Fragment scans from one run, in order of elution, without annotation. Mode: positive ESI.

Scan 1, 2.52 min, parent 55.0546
51.0235; 2
53.0026; 15
53.0390; 39
55.0546; 100

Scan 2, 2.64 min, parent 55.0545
51.0233; 2
53.0025; 15
53.0389; 37
55.0545; 100

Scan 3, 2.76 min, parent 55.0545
51.0234; 1
53.0025; 16
53.0390; 37
55.0546; 100

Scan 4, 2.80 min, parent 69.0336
53.0025; 6
69.0336; 100

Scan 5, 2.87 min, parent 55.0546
51.0232; 2
53.0026; 14
53.0390; 39
55.0546; 100

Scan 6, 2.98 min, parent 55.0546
53.0026; 15
53.0390; 35
55.0546; 100

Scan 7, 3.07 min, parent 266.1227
156.9974; 31
159.0130; 8
176.0287; 8
191.2441; 7
197.0284; 15
199.0444; 54
239.9718; 10
241.0911; 100
243.1067; 70
266.1238; 13

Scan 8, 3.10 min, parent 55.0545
51.0234; 2
53.0026; 15
53.0389; 40
55.0546; 100

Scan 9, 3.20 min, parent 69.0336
53.0025; 7
69.0336; 100

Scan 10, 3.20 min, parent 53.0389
50.0155; 3
51.0233; 7
53.0389; 100

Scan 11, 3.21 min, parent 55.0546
51.0231; 2
53.0025; 16
53.0389; 35
55.0545; 100

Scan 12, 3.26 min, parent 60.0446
60.0447; 100
60.0528; 96
60.0810; 72

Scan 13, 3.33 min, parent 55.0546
51.0232; 2
53.0026; 14
53.0389; 36
55.0546; 100

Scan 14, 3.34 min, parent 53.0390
50.0155; 3
51.0233; 7
53.0390; 100

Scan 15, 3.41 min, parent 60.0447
54.0059; 1
60.0447; 100

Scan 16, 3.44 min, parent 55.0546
53.0026; 16
53.0390; 38
55.0546; 100

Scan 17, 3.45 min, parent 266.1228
98.8519; 6
127.0391; 7
142.9822; 8
156.9975; 37
185.0286; 7
197.0288; 16
199.0443; 44
241.0910; 100
243.1070; 44
266.1259; 6

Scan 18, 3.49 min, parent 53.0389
50.0155; 3
51.0233; 7
53.0390; 100

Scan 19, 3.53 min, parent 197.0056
84.0806; 6
92.0803; 10
126.0552; 6
151.0876; 6
169.0615; 9
180.1021; 10
197.0060; 100

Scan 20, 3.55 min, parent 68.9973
53.0026; 4
68.9973; 100

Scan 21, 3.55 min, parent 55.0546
51.0233; 1
53.0026; 18
53.0390; 36
55.0546; 100

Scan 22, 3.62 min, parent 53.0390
50.0154; 2
51.0233; 7
53.0389; 100

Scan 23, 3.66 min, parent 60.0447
54.0059; 1
60.0447; 100

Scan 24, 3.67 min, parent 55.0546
51.0234; 1
53.0026; 15
53.0138; 2
53.0389; 37
55.0546; 100

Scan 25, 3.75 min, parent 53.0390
50.0155; 3
51.0234; 7
53.0389; 100

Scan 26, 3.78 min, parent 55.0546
51.0234; 1
53.0026; 14
53.0390; 33
55.0546; 100

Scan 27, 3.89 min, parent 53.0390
50.0155; 3
51.0233; 7
53.0389; 100

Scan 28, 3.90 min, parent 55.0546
53.0026; 13
53.0390; 33
55.0546; 100

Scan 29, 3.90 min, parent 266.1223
56.9212; 4
142.9818; 9
143.9753; 4
156.9974; 32
185.0285; 10
197.0289; 17
199.0445; 42
241.0911; 100
243.1066; 44
266.1249; 9

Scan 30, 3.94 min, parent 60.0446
54.0057; 1
60.0447; 100

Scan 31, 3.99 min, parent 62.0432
61.5064; 1
62.0369; 65
62.0432; 100

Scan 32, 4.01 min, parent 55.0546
51.0234; 1
53.0026; 16
53.0390; 36
55.0546; 100

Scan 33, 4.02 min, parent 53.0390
50.0155; 3
51.0233; 7
53.0390; 100

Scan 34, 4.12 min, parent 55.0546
51.0234; 2
53.0026; 16
53.0390; 35
55.0546; 100

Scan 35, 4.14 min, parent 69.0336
53.0026; 8
69.0336; 100

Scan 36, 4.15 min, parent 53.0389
50.0155; 2
51.0233; 6
53.0389; 100

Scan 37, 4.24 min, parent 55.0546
51.0233; 1
53.0026; 15
53.0390; 36
55.0546; 100

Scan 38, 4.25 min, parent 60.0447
59.0793; 1
60.0447; 76
60.0528; 100
60.0811; 61

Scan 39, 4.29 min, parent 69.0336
53.0026; 7
69.0336; 100

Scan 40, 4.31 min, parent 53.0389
50.0156; 3
51.0233; 9
53.0389; 100

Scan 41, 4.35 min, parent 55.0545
51.0233; 2
53.0026; 18
53.0389; 35
55.0546; 100

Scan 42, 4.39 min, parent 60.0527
54.0059; 1
60.0528; 100

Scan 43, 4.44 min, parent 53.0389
50.0154; 3
51.0233; 8
53.0389; 100

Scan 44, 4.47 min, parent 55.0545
51.0234; 2
53.0026; 16
53.0390; 35
55.0546; 100

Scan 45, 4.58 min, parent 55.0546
51.0232; 1
53.0026; 13
53.0390; 33
55.0546; 100

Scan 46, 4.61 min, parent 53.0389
50.0154; 3
51.0233; 6
53.0389; 100

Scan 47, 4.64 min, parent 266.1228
142.9814; 12
156.9975; 34
159.0138; 5
185.0289; 9
197.0290; 17
199.0448; 47
241.0914; 100
243.1073; 58
264.1949; 6
266.1243; 11

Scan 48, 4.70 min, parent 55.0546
51.0233; 1
53.0026; 17
53.0390; 35
55.0546; 100

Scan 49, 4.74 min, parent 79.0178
53.0025; 17
53.0389; 10
55.0182; 4
56.9651; 100
58.5048; 5
61.0398; 5
67.5100; 27
76.5152; 21
79.0213; 4

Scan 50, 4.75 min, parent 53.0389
50.0155; 3
51.0233; 7
53.0390; 100

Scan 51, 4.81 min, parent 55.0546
51.0232; 1
53.0026; 12
53.0390; 34
55.0546; 100

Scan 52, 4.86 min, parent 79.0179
52.0311; 4
53.0025; 17
53.0390; 10
55.0182; 5
56.9651; 100
61.0400; 5
67.5101; 26
76.5152; 25

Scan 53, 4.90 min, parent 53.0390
50.0155; 3
51.0233; 7
53.0390; 100

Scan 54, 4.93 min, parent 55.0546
51.0234; 2
53.0026; 16
53.0390; 36
55.0546; 100

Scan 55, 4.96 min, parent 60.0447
51.9928; 1
54.0058; 1
60.0447; 100

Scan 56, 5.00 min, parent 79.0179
51.0233; 3
53.0026; 14
53.0389; 10
55.0183; 3
56.9651; 100
58.5049; 4
61.0398; 6
67.5100; 20
76.5152; 31
79.0214; 4

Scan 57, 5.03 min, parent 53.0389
50.0155; 3
51.0233; 7
53.0389; 100

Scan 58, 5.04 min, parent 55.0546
53.0026; 15
53.0390; 36
55.0546; 100

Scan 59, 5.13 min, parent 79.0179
53.0026; 19
53.0390; 9
55.0182; 7
56.9651; 100
58.5050; 3
61.0398; 5
67.5100; 24
76.5152; 24
79.0214; 3

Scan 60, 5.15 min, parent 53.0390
50.0155; 2
51.0233; 7
53.0390; 100

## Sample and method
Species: Homo sapiens
Preparation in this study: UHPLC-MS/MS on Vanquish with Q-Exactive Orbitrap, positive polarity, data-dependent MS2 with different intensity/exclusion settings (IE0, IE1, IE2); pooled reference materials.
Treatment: nonsmokers
Material: urine
Method: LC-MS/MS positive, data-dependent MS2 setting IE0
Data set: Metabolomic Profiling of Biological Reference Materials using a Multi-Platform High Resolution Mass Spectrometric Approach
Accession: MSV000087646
